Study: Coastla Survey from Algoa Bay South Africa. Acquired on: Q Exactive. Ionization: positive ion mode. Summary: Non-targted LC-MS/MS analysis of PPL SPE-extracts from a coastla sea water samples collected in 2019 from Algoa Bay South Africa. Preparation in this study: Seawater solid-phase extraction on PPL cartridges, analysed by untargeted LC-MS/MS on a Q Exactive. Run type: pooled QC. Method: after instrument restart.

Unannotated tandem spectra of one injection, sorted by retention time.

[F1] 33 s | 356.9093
90.9772 100
220.9344 97
288.9218 40

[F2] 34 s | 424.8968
80.9485 8
90.9772 100
220.9345 89
282.1462 3
288.9218 70

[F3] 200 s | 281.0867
92.0499 13
108.0447 26
122.0715 5
124.0871 57
125.0907 6
157.0149 4
158.0067 39
188.0282 4
204.0437 6
205.0468 11
206.0390 100
213.1134 9
281.0872 97

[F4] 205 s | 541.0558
92.0499 8
108.0447 20
116.0278 4
156.0113 100
271.0316 69

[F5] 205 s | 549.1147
108.0446 7
124.0871 19
156.0113 16
204.0437 47
271.1514 6
279.0909 100

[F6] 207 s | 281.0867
92.0500 13
108.0447 27
122.0714 5
124.0871 61
125.0907 6
157.0150 5
158.0067 38
188.0286 4
204.0439 6
205.0469 11
206.0390 100
213.1133 10
281.0871 96

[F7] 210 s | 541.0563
92.0498 7
108.0448 19
116.0283 5
156.0113 100
271.0317 77
271.1506 6

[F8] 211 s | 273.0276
92.0499 33
108.0447 74
109.0480 4
110.0603 7
116.0280 5
118.0236 3
156.0113 100
157.0147 9
158.0067 95
273.0274 26

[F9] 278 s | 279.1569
80.9485 8
81.0703 1
92.0499 3
108.0448 8
124.0870 14
139.0752 1
145.1005 2
156.0115 11
161.0961 2
173.0956 2
173.1328 1
204.0436 30
213.1134 2
219.0576 3
233.1535 2
243.1021 1
261.1495 3
279.1565 100

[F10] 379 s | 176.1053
82.0532 16
93.0451 5
94.0530 12
95.0609 7
108.0686 4
134.0714 47
135.0792 100
153.0897 7
161.0823 3
176.1058 54

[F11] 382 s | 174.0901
92.0375 42
93.0448 2
96.0321 3
106.0531 7
111.0555 10
132.0553 6
133.0637 58
134.0713 4
136.0504 3
147.0782 6
174.0901 100

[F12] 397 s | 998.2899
91.0579 54
114.0737 9
149.0450 15
167.0554 19
223.0640 14
225.0433 18
268.9782 14
281.0513 10
285.0094 49
299.0617 68
303.0210 7
341.0190 8
342.9971 7
355.0701 100
359.0282 62
371.0999 24
373.0807 7
429.0891 28

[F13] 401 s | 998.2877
91.0579 62
114.0737 8
149.0451 18
167.0550 20
223.0641 12
225.0426 22
239.0959 10
268.9794 16
281.0512 12
285.0100 53
299.0618 80
303.0207 10
342.9978 8
355.0699 100
359.0282 63
371.1012 21
373.0801 10
429.0894 27

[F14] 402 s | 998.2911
91.0579 61
114.0740 10
149.0449 15
167.0555 19
223.0635 15
225.0420 20
268.9786 14
281.0512 11
285.0094 70
299.0616 74
303.0192 8
342.9973 8
344.9754 8
355.0698 100
359.0282 83
371.1009 20
373.0790 14
429.0891 25

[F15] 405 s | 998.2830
91.0578 63
114.0737 12
149.0450 17
167.0551 24
223.0649 10
225.0432 18
239.0949 10
268.9793 10
281.0510 11
285.0096 55
299.0616 74
303.0203 13
324.9848 10
341.0174 11
355.0692 100
359.0283 75
371.1020 21
429.0878 30

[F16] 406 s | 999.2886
91.0579 70
149.0453 22
167.0553 30
223.0638 14
225.0437 19
268.9787 19
285.0093 68
286.0108 21
299.0609 59
300.0627 22
342.9984 12
355.0700 100
356.0710 58
359.0284 47
360.0296 38
371.1004 20
429.0896 21
430.0894 12

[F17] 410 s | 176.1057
82.0531 18
93.0452 7
94.0530 15
95.0608 8
108.0686 5
134.0714 53
135.0791 100
136.0742 4
153.0895 8
161.0815 3
176.1058 53

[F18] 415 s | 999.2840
91.0579 77
149.0446 20
167.0554 25
223.0645 14
225.0422 25
268.9778 18
285.0095 60
286.0095 22
299.0616 65
300.0619 27
355.0699 100
356.0708 57
359.0283 67
360.0295 35
371.0998 18
372.1025 12
429.0878 23
430.0883 20

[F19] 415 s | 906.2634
91.0579 66
149.0449 29
167.0553 53
221.0837 26
225.0429 46
239.0947 57
268.9773 11
281.0511 12
285.0092 34
295.1027 9
299.0616 70
341.0167 10
344.9781 10
355.0697 65
359.0281 100
415.0350 10
418.9954 11
429.0884 52

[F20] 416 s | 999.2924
91.0579 98
149.0447 27
167.0553 42
223.0641 21
225.0428 33
268.9790 17
285.0100 65
286.0105 24
299.0616 79
300.0625 28
355.0698 100
356.0710 62
359.0282 77
360.0289 36
371.0978 21
372.1021 15
429.0887 23
430.0892 24

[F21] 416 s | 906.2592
91.0579 73
149.0447 37
167.0556 44
221.0840 33
225.0430 37
227.0224 9
239.0947 73
281.0505 14
285.0097 42
299.0610 77
341.0184 9
342.9960 12
344.9778 10
355.0699 87
359.0283 100
415.0365 13
418.9940 9
429.0883 55

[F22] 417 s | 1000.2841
91.0579 92
114.0737 16
167.0554 33
225.0420 27
268.9788 18
285.0094 76
286.0114 25
299.0617 82
300.0622 26
301.0590 27
355.0701 100
356.0712 39
357.0677 48
359.0272 67
360.0287 31
361.0272 33
371.1010 18
429.0885 22

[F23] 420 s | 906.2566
91.0580 88
114.0736 14
149.0450 37
167.0554 47
221.0844 46
225.0427 64
227.0228 13
239.0951 83
268.9781 12
281.0520 13
285.0103 53
299.0616 80
341.0179 19
355.0703 85
359.0290 100
373.0801 12
418.9956 11
429.0880 69

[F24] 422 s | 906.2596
91.0579 71
114.0736 9
149.0450 36
167.0555 42
221.0842 35
225.0432 55
227.0224 13
239.0952 71
268.9786 10
281.0505 12
285.0089 42
299.0619 81
341.0197 12
344.9753 13
355.0700 94
359.0284 100
418.9920 10
429.0893 69

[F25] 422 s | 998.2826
91.0579 52
114.0736 12
149.0446 17
167.0558 26
223.0642 11
225.0424 18
239.0951 16
268.9787 14
281.0519 17
285.0097 54
299.0620 65
303.0212 10
341.0198 8
355.0701 100
359.0282 63
371.1011 22
373.0807 8
429.0886 21

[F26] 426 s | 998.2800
91.0579 62
114.0733 9
149.0448 17
167.0556 22
223.0637 17
225.0433 24
239.0956 9
268.9795 12
281.0525 11
285.0097 59
299.0621 76
342.9970 9
355.0698 100
359.0274 74
371.1021 25
373.0796 10
415.0353 9
429.0896 27

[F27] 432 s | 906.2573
91.0580 69
114.0737 11
149.0449 38
167.0555 42
221.0850 40
225.0427 59
227.0227 10
239.0947 75
268.9787 11
281.0507 14
285.0094 45
299.0614 100
341.0186 16
355.0702 83
359.0284 97
373.0800 12
415.0374 10
429.0891 62

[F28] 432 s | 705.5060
85.1018 18
91.0582 8
225.0430 4
286.0111 4
327.0397 9
327.0776 100
381.4344 4
453.2188 44
579.3596 54
705.4990 88

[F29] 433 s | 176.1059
82.0532 14
93.0452 6
94.0531 15
95.0609 8
108.0687 5
134.0714 51
135.0791 100
153.0897 6
161.0822 3
176.1058 44

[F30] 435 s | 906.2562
91.0579 89
114.0737 14
149.0451 43
167.0555 51
221.0846 33
225.0427 56
227.0215 13
239.0948 83
268.9778 11
281.0504 11
285.0098 38
299.0619 86
342.9986 12
344.9759 10
355.0697 78
359.0281 100
418.9946 12
429.0895 72

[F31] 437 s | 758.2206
81.0704 5
91.0580 26
149.0449 18
167.0558 25
221.0846 10
225.0427 16
239.0946 24
281.0511 15
283.0309 6
285.0103 7
299.0614 100
299.0947 5
341.0177 4
344.9764 17
355.0699 12
359.0292 36
415.0382 15
429.0881 14

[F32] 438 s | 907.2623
91.0579 100
149.0446 48
167.0554 55
221.0842 37
225.0426 62
239.0956 81
240.0956 25
285.0091 53
286.0097 18
299.0615 72
300.0622 43
355.0697 77
356.0709 37
359.0280 93
360.0304 43
429.0890 45
430.0898 34
871.5689 36

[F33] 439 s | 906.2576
91.0580 73
114.0739 11
149.0449 29
167.0554 41
221.0842 33
225.0429 52
227.0228 14
239.0950 80
268.9793 12
281.0520 14
285.0096 49
299.0617 95
341.0182 12
344.9778 11
355.0697 100
359.0284 99
418.9961 11
429.0891 67

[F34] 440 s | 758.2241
91.0579 31
114.0733 4
149.0450 24
167.0555 30
221.0840 10
225.0429 20
239.0949 24
281.0511 17
283.0299 7
285.0091 9
299.0616 100
341.0184 4
344.9764 16
355.0692 13
359.0285 35
415.0369 12
429.0885 12
503.1064 4

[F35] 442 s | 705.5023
85.1018 18
187.0392 3
213.1270 3
327.0780 100
453.2185 54
579.3596 59
705.5007 99

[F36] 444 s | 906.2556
91.0579 88
149.0450 45
167.0554 51
221.0842 36
225.0430 58
227.0223 14
239.0950 81
268.9785 11
281.0511 16
285.0103 55
299.0616 96
341.0184 15
342.9980 10
344.9757 17
355.0700 80
359.0282 100
418.9926 21
429.0889 64

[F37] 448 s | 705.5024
85.1018 9
327.0771 45
328.0815 9
383.1394 23
384.1434 19
439.2034 32
440.2065 49
453.2183 12
495.2664 46
496.2695 100
551.3262 18
552.3320 54
579.3599 16
607.3898 11
608.3929 55
664.4567 29
705.4979 26

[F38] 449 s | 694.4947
327.0777 14
383.1403 30
439.2031 49
495.2657 100
551.3281 58
607.3911 73
663.4537 50

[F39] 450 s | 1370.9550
327.0774 7
383.1401 22
384.1439 8
439.2029 49
440.2065 20
495.2656 100
496.2692 48
551.3283 46
552.3325 30
607.3908 48
608.3939 38
663.4532 71
664.4574 65
708.5068 6
709.5146 6

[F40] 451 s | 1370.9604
327.0774 5
383.1402 18
439.2032 49
495.2657 100
496.2699 5
551.3285 48
607.3911 42
663.4536 58
708.5112 5

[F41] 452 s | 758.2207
91.0579 31
149.0449 23
167.0555 30
221.0845 13
225.0430 19
227.0222 5
239.0948 25
281.0508 14
283.0303 5
285.0095 11
299.0617 100
341.0180 4
344.9764 15
355.0701 13
359.0283 35
415.0368 12
429.0886 10
503.1073 5

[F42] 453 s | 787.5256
83.0608 5
84.0450 4
124.0871 49
125.0712 100
125.0823 41
125.1073 11
495.2664 4

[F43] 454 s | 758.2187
91.0579 32
149.0448 24
167.0554 32
221.0844 11
225.0429 21
239.0948 24
281.0509 16
283.0299 6
285.0096 11
299.0616 100
341.0168 5
342.9977 4
344.9764 16
355.0698 13
359.0281 35
415.0366 13
429.0887 9
503.1080 5

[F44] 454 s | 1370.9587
327.0779 5
383.1406 22
439.2031 52
495.2657 100
496.2699 4
551.3286 45
607.3912 46
663.4533 68
664.4581 4
708.5103 5

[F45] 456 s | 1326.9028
327.0782 16
328.0812 5
383.1405 33
384.1438 12
439.2031 60
440.2064 23
495.2657 100
496.2692 54
551.3286 47
552.3315 32
607.3914 46
608.3949 38
663.4542 29
664.4567 24

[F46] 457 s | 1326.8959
327.0778 20
328.0825 4
383.1403 37
384.1444 13
439.2029 63
440.2073 28
495.2656 100
496.2692 56
551.3282 44
552.3317 30
607.3911 44
608.3942 37
663.4526 25
664.4564 23

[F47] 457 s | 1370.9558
327.0776 6
383.1406 20
439.2032 51
495.2657 100
496.2678 5
551.3284 55
552.3341 4
607.3909 59
608.3954 4
663.4534 94
664.4543 5
708.5089 8

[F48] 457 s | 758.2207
91.0579 29
114.0736 5
149.0449 22
167.0554 31
221.0843 11
225.0429 18
227.0224 4
239.0949 23
281.0508 15
283.0302 6
285.0095 9
299.0616 100
344.9763 14
355.0700 13
359.0282 34
415.0369 12
429.0889 10
503.1065 5

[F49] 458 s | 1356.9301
224.1343 3
327.0783 4
383.1425 18
439.2039 51
495.2660 100
551.2510 5
551.3293 61
607.3909 57
640.3970 3
663.4532 70
1100.7445 3
1176.0538 3

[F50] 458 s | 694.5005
327.0773 9
383.1404 26
439.2030 47
495.2656 100
551.3285 52
607.3910 53
663.4535 36

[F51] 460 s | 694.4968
327.0780 20
383.1406 42
439.2030 69
495.2658 100
551.3282 47
607.3909 52
663.4539 34

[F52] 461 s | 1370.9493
327.0794 5
383.1403 24
439.2033 55
495.2656 100
496.2678 6
551.3283 50
607.3915 57
663.4531 88
664.4501 4
708.5120 8

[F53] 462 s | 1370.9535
327.0761 6
383.1404 21
439.2032 52
495.2659 100
496.2687 4
551.3284 50
607.3910 53
663.4535 74
664.4531 4
708.5080 6

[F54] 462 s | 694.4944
327.0778 15
383.1408 33
439.2031 55
495.2657 100
551.3286 43
607.3907 38
663.4528 27

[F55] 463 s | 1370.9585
327.0774 6
383.1410 19
439.2033 45
495.2658 100
496.2690 5
551.3288 52
552.3298 3
607.3911 55
663.4529 80
664.4537 4
708.5077 7

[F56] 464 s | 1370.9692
327.0777 6
383.1412 17
439.2037 46
495.2658 100
496.2662 7
551.3287 50
552.3310 4
607.3913 52
608.3890 4
663.4539 85
708.5084 6

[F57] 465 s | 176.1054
82.0531 14
93.0452 5
94.0530 15
95.0608 6
108.0686 5
134.0713 51
135.0791 100
153.0895 7
176.1057 45

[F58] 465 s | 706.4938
327.0777 15
383.1404 31
439.2031 58
495.2656 100
551.3283 53
607.3911 51
663.4532 31

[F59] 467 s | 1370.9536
327.0770 4
383.1413 18
439.2032 50
440.2080 5
495.2659 100
496.2692 6
551.2522 3
551.3293 53
552.3266 4
607.3911 60
608.3929 4
663.4535 92
664.4506 4
708.5056 9

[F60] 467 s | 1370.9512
383.1414 17
439.2026 39
440.2038 3
495.2662 95
496.2701 5
551.3284 54
552.3295 4
607.3920 58
608.3924 6
663.4536 100
665.4578 3
708.5079 5

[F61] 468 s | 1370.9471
327.0773 6
344.0816 3
383.1402 19
439.2030 46
440.2086 4
495.2659 100
496.2740 4
551.3280 58
552.3329 5
607.3911 52
663.4540 82
664.4558 6
708.5094 6
829.1154 3

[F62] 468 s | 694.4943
327.0785 14
383.1402 27
439.2035 52
495.2657 100
551.3284 70
607.3911 86
663.4537 59

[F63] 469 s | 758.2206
91.0579 31
149.0449 24
167.0554 32
221.0843 12
225.0429 20
227.0223 5
239.0948 23
281.0508 15
283.0304 6
285.0096 10
299.0616 100
341.0174 5
344.9764 15
355.0698 12
359.0283 39
415.0365 13
429.0885 11
503.1070 5

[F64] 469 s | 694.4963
327.0787 16
383.1410 34
439.2032 64
495.2658 100
551.3295 57
607.3911 66
663.4547 45

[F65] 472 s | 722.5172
85.1017 11
91.9535 5
109.1016 4
236.1496 8
327.0780 66
453.2202 32
495.2682 3
550.4905 3
579.3583 36
705.5002 100

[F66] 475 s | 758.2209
91.0579 32
149.0448 23
167.0554 31
221.0843 12
225.0428 21
227.0222 5
239.0949 23
281.0508 16
283.0304 6
285.0097 9
299.0616 100
341.0176 4
344.9763 16
355.0699 14
359.0283 35
415.0367 13
429.0886 10
503.1072 5

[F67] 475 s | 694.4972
327.0772 15
383.1399 39
439.2036 64
495.2660 100
551.3288 42
607.3916 45
663.4537 31

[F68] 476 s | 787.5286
83.0608 3
84.0450 4
124.0871 100
125.0713 93
125.0824 25
125.1072 7
607.3919 3

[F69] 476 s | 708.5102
327.0777 13
383.1408 30
439.2033 55
495.2660 100
496.2707 4
497.2722 5
551.3286 51
607.3914 52
609.3986 4
663.4535 33

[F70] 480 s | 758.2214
91.0579 30
149.0449 24
167.0554 29
221.0845 11
225.0430 21
227.0220 4
239.0950 24
281.0509 15
283.0305 5
285.0096 10
299.0617 100
341.0177 4
344.9762 14
355.0700 12
359.0284 36
415.0369 13
429.0892 10
503.1077 4

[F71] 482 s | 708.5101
327.0775 15
383.1408 29
439.2034 56
495.2662 100
551.3289 57
607.3912 61
609.3961 4
663.4528 42

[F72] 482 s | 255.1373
214.1098 6
223.0877 11
255.1378 100
